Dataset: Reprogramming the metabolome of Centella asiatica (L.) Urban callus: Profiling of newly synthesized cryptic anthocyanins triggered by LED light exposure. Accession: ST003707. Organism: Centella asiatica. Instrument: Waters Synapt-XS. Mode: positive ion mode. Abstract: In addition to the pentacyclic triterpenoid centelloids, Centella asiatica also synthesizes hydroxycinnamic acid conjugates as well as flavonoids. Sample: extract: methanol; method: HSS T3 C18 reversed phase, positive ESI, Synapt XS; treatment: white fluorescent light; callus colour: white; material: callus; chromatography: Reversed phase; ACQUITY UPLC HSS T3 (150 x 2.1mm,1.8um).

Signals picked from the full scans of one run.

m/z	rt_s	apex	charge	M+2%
151.049	41	3.8e4	-	-
110.018	41	1.0e4	1	-
153.047	41	5.1e3	1	-
304.993	41	7.5e2	-	-
242.021	41	2.8e4	1	30
265.038	41	1.2e4	1	27
225.008	41	1.8e3	-	-
156.027	41	1.3e3	-	-
224.007	41	6.0e3	-	-
219.002	41	5.8e3	-	-
226.005	41	1.8e3	1	-
221.002	41	1.8e3	1	-
220.004	41	1.8e3	-	-
152.050	42	6.1e3	-	-
200.989	42	1.3e3	-	-
348.970	42	1.1e3	1	-
268.038	42	7.0e2	-	-
112.016	42	1.4e3	-	-
167.028	42	7.7e3	1	-
125.997	42	3.5e3	-	-
185.040	42	2.7e3	-	-
364.951	43	9.7e2	1	-
172.006	43	8.9e2	-	-
190.019	43	7.7e2	-	-
387.970	43	7.0e2	1	33
258.001	43	1.5e4	1	15
239.987	43	7.6e3	1	13
234.982	43	6.6e3	1	13
232.948	43	2.6e3	-	-
255.965	43	4.4e3	-	-
273.979	43	4.2e3	-	-
250.961	43	3.1e3	-	-
214.934	43	1.3e3	-	-
252.994	43	7.9e2	1	20
254.961	43	7.4e2	-	-
216.969	43	4.2e3	1	16
281.017	43	2.7e3	1	15
295.995	43	1.2e3	-	-
296.996	43	1.2e3	-	-
272.977	44	1.8e3	-	-
140.974	44	8.3e2	-	-
288.956	44	1.0e3	-	-
182.005	44	2.6e3	-	-
142.110	44	2.0e3	-	-
147.126	44	1.1e3	-	-
320.896	45	1.5e3	-	-
196.886	47	8.2e2	-	-
212.861	47	1.7e3	-	-
242.947	47	9.5e2	-	-
258.922	47	4.1e3	-	-
426.860	47	2.5e3	1	33
190.929	47	2.3e3	-	-
458.812	47	1.2e3	-	-
274.897	48	1.3e4	1	18
290.873	48	1.2e4	1	28
206.904	48	5.2e3	-	-
358.867	48	3.0e3	1	25
442.835	48	3.0e3	1	26
510.829	48	2.6e3	1	44
526.805	48	2.4e3	-	-
342.891	48	2.0e3	-	-
494.853	48	1.7e3	1	27
410.885	48	1.4e3	-	-
528.803	48	1.2e3	-	-
122.935	48	1.1e3	-	-
594.799	48	1.0e3	-	-
542.779	48	1.0e3	-	-
374.842	48	9.6e2	-	-
208.902	48	9.3e2	-	-
578.821	48	8.3e2	-	-
251.054	48	1.2e4	1	15
235.078	48	5.3e3	-	-
403.016	48	1.4e3	-	-
319.046	48	1.3e3	-	-
418.991	48	1.2e3	-	-
194.050	48	9.1e2	-	-
387.040	48	8.6e2	-	-
213.093	49	2.5e4	1	6
212.870	49	2.1e3	-	-
232.008	49	1.0e3	-	-
196.896	49	9.8e2	-	-
219.101	49	8.1e2	-	-
189.177	49	1.1e4	1	-
197.118	49	4.0e3	1	-
387.220	49	2.1e3	-	-
371.245	49	1.2e3	-	-
175.135	49	1.2e5	1	1
349.261	49	4.3e3	1	-
292.223	49	9.4e2	-	-
349.038	49	8.7e2	-	-
333.061	49	7.3e2	-	-
156.090	49	3.3e3	1	-
164.088	49	2.7e3	-	-
158.107	49	1.5e3	-	-
311.078	49	1.3e3	-	-
246.203	49	1.9e3	-	-
188.192	49	1.5e3	-	-
262.163	50	7.1e2	-	-
174.912	50	8.8e2	-	-
299.018	50	1.0e3	-	-
184.090	50	1.6e3	-	-
147.089	51	2.7e4	1	1
185.049	51	8.3e3	1	7
130.061	51	1.3e3	-	-
243.204	51	3.1e3	-	-
169.074	51	1.9e3	-	-
207.033	51	1.2e3	-	-
223.008	51	1.1e3	-	-
270.225	52	6.8e3	1	-
148.074	52	4.2e3	-	-
189.151	53	2.0e3	1	-
261.059	53	7.9e2	-	-
258.132	53	1.8e3	-	-
214.078	54	3.5e3	-	-
176.118	54	6.3e3	1	-
159.090	54	4.2e3	1	-
198.114	54	2.4e3	-	-
247.079	54	8.3e2	-	-
215.037	54	7.6e2	-	-
175.135	54	9.9e3	-	-
279.072	54	8.7e2	-	-
235.043	54	8.7e2	-	-
249.058	55	6.4e3	1	-
233.083	55	2.0e3	-	-
156.090	55	7.7e2	-	-
325.142	55	9.9e3	1	3
342.169	55	2.0e3	-	-
271.100	55	1.9e3	-	-
247.101	55	8.4e2	-	-
383.148	55	7.4e2	-	-
219.046	55	9.5e4	1	5
203.072	55	4.0e4	1	-
381.112	55	6.2e3	1	-
180.102	55	3.3e3	1	-
289.116	55	2.7e3	-	-
365.136	55	1.7e3	1	-
360.181	55	1.1e3	1	-
163.074	55	7.1e2	-	-
365.140	55	1.4e3	1	-
186.140	55	7.3e2	-	-
263.109	56	2.3e3	1	-
290.102	56	1.6e3	-	-
200.062	56	8.9e2	-	-
282.111	56	1.4e3	2	-
379.096	56	9.4e2	1	-
260.076	57	5.3e3	1	5
244.101	57	1.0e3	-	-
186.092	57	8.4e2	-	-
204.105	57	3.5e3	-	-
229.079	57	1.2e4	1	8
267.037	57	9.3e2	-	-
174.092	58	6.8e3	1	-
213.103	58	2.9e3	-	-
173.106	58	2.1e3	-	-
403.206	58	1.0e3	-	-
381.231	58	7.3e2	-	-
191.119	58	3.9e5	1	1
263.147	58	9.4e2	-	-
162.090	59	1.5e3	-	-
235.112	59	1.2e3	-	-
276.144	59	1.2e3	-	-
203.169	59	6.3e3	1	-
340.155	59	1.5e3	-	-
346.039	59	8.9e2	-	-
148.074	59	8.0e2	-	-
307.070	59	3.7e3	-	-
276.072	59	2.5e3	-	-
427.133	59	2.5e3	-	-
260.079	59	2.0e3	-	-
176.119	59	2.0e3	-	-
291.093	59	1.4e3	-	-
214.072	59	7.6e2	-	-
543.181	59	5.3e3	1	11
455.156	59	4.4e3	1	11
439.181	59	1.3e3	-	-
527.203	59	1.3e3	-	-
286.118	60	2.8e4	-	-
204.105	60	9.8e3	1	-
238.114	60	8.4e3	1	-
222.117	60	3.1e3	1	-
186.092	60	2.3e3	1	-
522.249	60	1.5e3	-	-
490.220	60	1.3e3	-	-
337.190	60	1.2e3	-	-
220.101	60	1.1e3	-	-
458.227	60	1.0e4	1	-
476.239	60	4.5e3	1	-
404.212	60	2.4e3	-	-
705.235	60	7.2e2	-	-
325.141	60	5.2e3	1	-
363.100	60	3.6e3	1	6
293.124	60	2.5e3	1	-
342.169	60	2.4e3	-	-
525.169	60	1.7e3	-	-
217.102	60	1.5e3	-	-
289.117	60	1.3e3	1	-
504.237	60	1.0e3	-	-
347.124	60	7.3e2	-	-
224.133	60	7.2e2	-	-
271.106	60	8.2e2	-	-
